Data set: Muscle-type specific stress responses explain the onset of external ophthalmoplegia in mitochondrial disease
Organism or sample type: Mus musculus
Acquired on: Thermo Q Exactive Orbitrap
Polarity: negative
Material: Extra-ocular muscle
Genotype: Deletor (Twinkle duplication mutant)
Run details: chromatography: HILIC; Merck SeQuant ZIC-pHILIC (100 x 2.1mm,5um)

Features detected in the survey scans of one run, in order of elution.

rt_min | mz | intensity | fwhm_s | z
12.97 | 409.886 | 2.0e5 | 11 | -
12.99 | 124.002 | 1.3e6 | 49 | -
12.99 | 145.984 | 1.2e6 | 51 | -
12.99 | 206.968 | 2.9e5 | 7 | -
13.03 | 356.904 | 2.6e6 | 30 | -
13.03 | 612.799 | 7.6e5 | 22 | -
13.03 | 367.895 | 6.1e5 | 23 | -
13.05 | 268.924 | 1.2e6 | 29 | -
13.05 | 462.868 | 6.7e5 | 21 | -
13.05 | 190.944 | 4.4e5 | 37 | -
13.05 | 75.009 | 4.3e5 | 79 | -
13.07 | 334.896 | 5.9e6 | 33 | -
13.07 | 312.914 | 2.5e6 | 34 | -
13.07 | 325.904 | 6.6e5 | 16 | -
13.07 | 546.824 | 4.1e5 | 29 | -
13.07 | 524.869 | 3.3e5 | 11 | -
13.09 | 484.850 | 1.5e6 | 21 | -
13.09 | 250.940 | 1.2e6 | 39 | -
13.09 | 370.873 | 7.9e5 | 30 | -
13.09 | 167.961 | 5.8e5 | 33 | -
13.09 | 82.975 | 2.9e5 | 22 | -
13.11 | 206.950 | 4.9e6 | 43 | -
13.11 | 347.886 | 2.1e6 | 19 | -
13.11 | 440.861 | 1.4e6 | 28 | -
13.11 | 96.989 | 4.4e5 | 40 | -
13.11 | 401.871 | 3.8e5 | 20 | -
13.11 | 451.877 | 3.7e5 | 9 | -
13.13 | 60.980 | 5.8e6 | 4 | -
13.13 | 440.886 | 1.4e6 | 23 | -
13.13 | 129.056 | 6.7e5 | 33 | -
13.13 | 74.025 | 2.4e5 | 12 | -
13.15 | 378.886 | 1.7e6 | 30 | -
13.15 | 336.895 | 8.8e5 | 13 | -
13.15 | 335.900 | 3.4e5 | 19 | -
13.15 | 59.985 | 3.2e5 | 41 | -
13.15 | 376.865 | 2.3e5 | 16 | -
13.17 | 272.922 | 6.2e6 | 35 | -
13.17 | 400.868 | 5.3e6 | 30 | -
13.17 | 506.832 | 1.3e6 | 25 | -
13.17 | 367.882 | 1.1e6 | 15 | -
13.17 | 334.923 | 3.2e5 | 14 | -
13.19 | 189.943 | 7.1e5 | 36 | -
13.19 | 166.954 | 4.2e5 | 13 | -
13.24 | 80.012 | 5.7e6 | 35 | -
13.24 | 222.915 | 3.6e5 | 22 | -
13.24 | 273.925 | 3.4e5 | 29 | -
13.26 | 129.017 | 4.4e5 | 60 | -
13.26 | 230.936 | 3.4e5 | 35 | -
13.26 | 269.249 | 3.3e5 | 30 | -
13.30 | 117.020 | 2.6e5 | 21 | -
13.30 | 98.967 | 2.1e5 | 9 | -
13.32 | 88.988 | 3.4e5 | 9 | -
13.34 | 173.009 | 5.9e5 | 8 | -
13.34 | 140.966 | 2.4e5 | 7 | -
13.34 | 228.937 | 2.3e5 | 9 | -
13.36 | 264.899 | 7.5e5 | 12 | -
13.36 | 330.871 | 7.0e5 | 9 | -
13.38 | 96.961 | 2.9e6 | 11 | -
13.38 | 118.942 | 2.6e6 | 11 | -
13.38 | 158.935 | 2.3e6 | 9 | -
13.38 | 224.907 | 1.4e6 | 12 | -
13.38 | 101.025 | 3.5e5 | 36 | -
13.38 | 228.926 | 3.1e5 | 9 | -
13.38 | 71.014 | 2.3e5 | 12 | -
13.40 | 129.019 | 3.1e5 | 18 | -
13.50 | 124.002 | 8.9e5 | 14 | -
13.50 | 230.530 | 8.1e5 | 16 | -
13.50 | 462.067 | 3.2e5 | 9 | -
13.50 | 86.025 | 2.4e5 | 11 | -
13.52 | 416.842 | 3.6e5 | 7 | -
13.52 | 60.021 | 3.0e5 | 52 | -
13.54 | 350.871 | 3.7e5 | 24 | -
13.54 | 213.002 | 3.0e5 | 8 | -
13.54 | 237.125 | 2.1e5 | 8 | -
13.58 | 103.015 | 2.8e5 | 18 | -
13.60 | 372.879 | 3.2e5 | 22 | -
13.62 | 84.009 | 1.5e6 | 234 | -
13.63 | 191.020 | 1.9e6 | 29 | -
13.63 | 156.943 | 4.9e5 | 61 | -
13.65 | 60.980 | 3.8e6 | 5 | -
13.65 | 310.878 | 8.6e5 | 20 | -
13.65 | 288.896 | 7.4e5 | 24 | -
13.71 | 204.913 | 4.9e6 | 30 | -
13.71 | 206.911 | 6.8e5 | 22 | -
13.71 | 161.958 | 4.7e5 | 35 | -
13.71 | 266.913 | 3.8e5 | 22 | -
13.73 | 160.949 | 2.9e6 | 8 | -
13.73 | 244.906 | 1.7e6 | 25 | -
13.73 | 102.056 | 3.2e5 | 29 | -
13.77 | 240.890 | 3.6e5 | 20 | -
13.77 | 244.931 | 3.5e5 | 12 | -
13.79 | 85.030 | 3.3e5 | 51 | -
13.81 | 139.976 | 4.1e6 | 11 | -
13.81 | 326.852 | 5.1e5 | 26 | -
13.81 | 115.077 | 4.6e5 | 21 | -
13.81 | 141.973 | 4.0e5 | 9 | -
13.83 | 138.942 | 3.8e6 | 35 | -
13.83 | 184.930 | 5.1e5 | 26 | -
13.83 | 74.025 | 2.7e5 | 24 | -
13.85 | 60.980 | 4.4e6 | 4 | -
13.85 | 95.986 | 3.4e6 | 12 | -
13.87 | 200.942 | 1.2e6 | 44 | -
13.91 | 59.985 | 2.7e5 | 11 | -
13.93 | 260.880 | 9.7e5 | 29 | -
13.95 | 174.918 | 5.5e5 | 40 | -
13.95 | 256.864 | 4.0e5 | 21 | -
13.95 | 74.968 | 2.4e5 | 8 | -
13.97 | 117.020 | 2.0e5 | 13 | -
13.99 | 304.870 | 8.4e5 | 24 | -
13.99 | 382.844 | 4.4e5 | 30 | -
14.01 | 342.826 | 6.9e5 | 19 | -
14.01 | 322.842 | 4.8e5 | 27 | -
14.01 | 404.826 | 3.5e5 | 21 | -
14.01 | 87.045 | 2.3e5 | 11 | -
14.03 | 238.898 | 3.0e5 | 14 | -
14.03 | 59.997 | 2.3e5 | 14 | -
14.05 | 60.988 | 3.1e6 | 5 | -
14.05 | 60.990 | 2.4e6 | 8 | -
14.05 | 60.998 | 2.0e6 | 7 | -
14.05 | 60.987 | 1.0e6 | 12 | -
14.07 | 182.931 | 5.0e6 | 54 | -
14.07 | 282.888 | 1.0e6 | 35 | -
14.07 | 156.952 | 4.4e5 | 33 | -
14.07 | 161.953 | 4.0e5 | 39 | -
14.09 | 101.025 | 3.1e5 | 18 | -
14.09 | 96.990 | 2.6e5 | 36 | -
14.09 | 129.092 | 2.0e5 | 11 | -
14.11 | 222.885 | 1.1e6 | 31 | -
14.11 | 97.984 | 8.5e5 | 34 | -
14.11 | 422.798 | 3.1e5 | 9 | -
14.13 | 360.798 | 3.2e5 | 20 | -
14.13 | 520.756 | 3.0e5 | 18 | -
14.15 | 199.909 | 3.4e5 | 42 | -
14.17 | 400.816 | 3.3e5 | 13 | -
14.17 | 75.009 | 2.7e5 | 51 | -
14.17 | 262.904 | 2.3e5 | 16 | -
14.19 | 320.844 | 1.9e6 | 38 | -
14.19 | 358.800 | 6.8e5 | 32 | -
14.20 | 256.870 | 3.6e5 | 15 | -
14.20 | 498.774 | 3.5e5 | 21 | -
14.22 | 272.838 | 5.3e5 | 39 | -
14.22 | 237.865 | 2.7e5 | 25 | -
14.22 | 74.994 | 2.1e5 | 19 | -
14.24 | 336.818 | 2.7e6 | 33 | -
14.24 | 260.906 | 1.7e6 | 43 | -
14.24 | 141.974 | 1.0e6 | 45 | -
14.24 | 436.774 | 9.3e5 | 29 | -
14.26 | 292.828 | 8.2e5 | 29 | -
14.26 | 420.800 | 7.9e5 | 30 | -
14.26 | 177.932 | 6.7e5 | 46 | -
14.26 | 374.774 | 5.6e5 | 13 | -
14.26 | 536.730 | 3.6e5 | 16 | -
14.26 | 240.857 | 2.6e5 | 11 | -
14.26 | 218.914 | 2.6e5 | 5 | -
14.28 | 300.860 | 6.5e5 | 32 | -
14.28 | 278.852 | 3.2e5 | 23 | -
14.28 | 140.940 | 2.9e5 | 49 | -
14.28 | 156.940 | 2.9e5 | 13 | -
14.30 | 138.942 | 3.0e6 | 21 | -
14.30 | 200.904 | 1.6e6 | 41 | -
14.30 | 276.854 | 1.3e6 | 39 | -
14.30 | 338.816 | 7.6e5 | 30 | -
14.30 | 156.914 | 6.2e5 | 23 | -
14.30 | 115.976 | 2.1e5 | 15 | -
14.32 | 238.859 | 2.2e6 | 35 | -
14.32 | 398.818 | 9.8e5 | 30 | -
14.32 | 254.872 | 8.7e5 | 33 | -
14.34 | 154.916 | 3.2e6 | 40 | -
14.34 | 298.862 | 2.3e6 | 34 | -
14.34 | 162.948 | 1.2e6 | 41 | -
14.34 | 183.965 | 6.9e5 | 39 | -
14.34 | 438.772 | 4.7e5 | 28 | -
14.34 | 242.895 | 3.4e5 | 30 | -
14.34 | 227.202 | 2.4e5 | 12 | -
14.36 | 60.980 | 5.1e6 | 9 | -
14.38 | 254.863 | 2.1e5 | 7 | -
14.40 | 74.968 | 3.7e5 | 34 | -
14.40 | 102.056 | 2.9e5 | 19 | -
14.40 | 156.952 | 2.4e5 | 6 | -
14.42 | 262.904 | 3.6e5 | 16 | -
14.42 | 139.978 | 3.0e5 | 28 | -
14.44 | 91.022 | 1.3e6 | 261 | -
14.44 | 156.940 | 3.3e5 | 22 | -
14.44 | 101.025 | 3.1e5 | 30 | -
14.44 | 118.964 | 2.8e5 | 19 | -
14.46 | 72.970 | 3.3e6 | 56 | -
14.46 | 118.958 | 1.6e6 | 55 | -
14.46 | 216.916 | 1.4e6 | 41 | -
14.46 | 236.855 | 3.5e5 | 22 | -
14.48 | 119.002 | 8.8e5 | 36 | -
14.48 | 139.973 | 3.5e5 | 38 | -
14.48 | 85.030 | 2.7e5 | 16 | -
14.48 | 168.991 | 2.4e5 | 14 | -
14.48 | 103.015 | 1.9e5 | 7 | -
14.50 | 196.926 | 5.0e5 | 51 | -
14.50 | 294.826 | 3.9e5 | 19 | -
14.52 | 234.882 | 3.2e5 | 38 | -
14.54 | 190.892 | 6.4e5 | 51 | -
14.56 | 172.917 | 4.2e5 | 40 | -
14.58 | 213.079 | 3.0e5 | 14 | -
